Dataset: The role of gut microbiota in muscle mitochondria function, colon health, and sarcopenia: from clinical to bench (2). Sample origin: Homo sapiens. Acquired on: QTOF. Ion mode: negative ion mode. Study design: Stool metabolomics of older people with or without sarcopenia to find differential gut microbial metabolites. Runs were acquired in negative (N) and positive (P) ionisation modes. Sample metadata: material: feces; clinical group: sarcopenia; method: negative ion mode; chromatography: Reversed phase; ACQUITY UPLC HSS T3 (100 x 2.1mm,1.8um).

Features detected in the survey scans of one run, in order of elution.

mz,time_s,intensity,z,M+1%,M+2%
297.947,226,4.1e2,-,-,-
295.122,227,5.8e2,-,-,-
119.037,227,4.6e2,-,-,-
347.149,227,3.9e2,-,-,-
243.898,228,6.7e2,-,-,-
99.082,228,6.2e2,-,-,-
185.875,228,3.4e2,-,-,-
1036.992,228,2.7e2,-,-,-
209.949,229,1.1e3,-,-,-
207.066,229,3.6e2,-,-,-
217.851,229,3.5e2,-,-,-
403.103,229,3.0e2,-,-,-
201.889,229,8.3e2,-,-,-
237.079,229,3.7e2,-,-,-
229.108,229,3.6e2,-,-,-
145.862,229,3.2e2,-,-,-
217.864,229,2.9e2,-,-,-
203.886,230,5.3e2,-,-,-
983.989,230,3.2e2,-,-,-
157.087,230,9.6e2,-,-,-
223.845,230,7.2e2,-,-,-
197.903,230,5.4e2,-,-,-
184.881,230,3.7e2,-,-,-
981.016,231,3.5e2,-,-,-
194.956,231,3.3e2,-,-,-
203.129,231,3.3e2,-,-,-
361.222,231,3.7e2,-,-,-
219.124,231,3.7e2,-,-,-
181.938,231,2.7e2,-,-,-
297.970,232,7.1e2,-,-,-
310.024,232,6.0e2,-,-,-
125.097,232,5.9e2,-,-,-
267.040,232,5.5e2,-,-,-
195.067,232,5.0e2,-,-,-
223.061,232,4.7e2,-,-,-
283.005,232,4.7e2,-,-,-
361.128,232,4.5e2,-,-,-
191.071,232,4.4e2,-,-,-
256.822,232,3.4e2,-,-,-
273.134,232,3.1e2,-,-,-
419.170,232,1.3e3,-,-,-
335.944,232,1.0e3,-,-,-
373.917,232,9.9e2,-,-,-
165.092,232,9.0e2,-,-,-
123.082,232,8.8e2,-,-,-
243.160,232,8.5e2,-,-,-
329.030,232,6.7e2,-,-,-
294.057,232,5.5e2,-,-,-
317.063,232,4.3e2,-,-,-
344.995,232,3.8e2,-,-,-
414.909,232,3.6e2,-,-,-
527.202,232,3.4e2,-,-,-
473.216,232,3.1e2,-,-,-
491.226,233,5.7e2,-,-,-
231.123,233,3.3e2,-,-,-
193.054,233,4.6e2,-,-,-
393.893,233,3.0e2,-,-,-
97.960,233,2.8e2,-,-,-
514.892,233,2.6e2,-,-,-
350.161,234,7.2e2,-,-,-
461.184,234,3.0e2,-,-,-
243.124,234,3.0e2,-,-,-
983.992,234,2.5e2,-,-,-
185.082,235,4.5e2,-,-,-
254.949,235,4.4e2,-,-,-
331.975,235,3.6e2,-,-,-
221.085,235,7.2e2,-,-,-
323.044,235,5.3e2,-,-,-
238.980,235,5.1e2,-,-,-
198.808,235,3.5e2,-,-,-
247.058,236,1.2e3,-,-,-
370.881,236,6.0e2,-,-,-
586.068,236,5.7e2,-,-,-
429.085,236,4.8e2,-,-,-
78.959,236,4.5e2,-,-,-
255.959,236,3.2e2,-,-,-
135.046,236,1.2e3,-,-,-
535.127,236,1.2e3,-,-,-
369.067,236,8.9e2,-,-,-
474.023,236,8.8e2,-,-,-
467.032,236,8.1e2,-,-,-
323.901,236,8.0e2,-,-,-
386.045,236,7.2e2,-,-,-
225.012,236,6.7e2,-,-,-
372.878,236,6.2e2,-,-,-
193.816,236,6.0e2,-,-,-
158.847,236,5.9e2,-,-,-
92.027,236,5.7e2,-,-,-
292.925,236,4.8e2,-,-,-
459.978,236,4.7e2,-,-,-
489.014,236,3.8e2,-,-,-
93.035,236,3.6e2,-,-,-
480.027,236,3.2e2,-,-,-
265.998,237,1.2e3,-,-,-
201.802,237,1.1e3,-,-,-
328.993,237,9.8e2,-,-,-
290.927,237,8.2e2,-,-,-
301.974,237,7.6e2,-,-,-
405.042,237,6.3e2,-,-,-
148.041,237,4.9e2,-,-,-
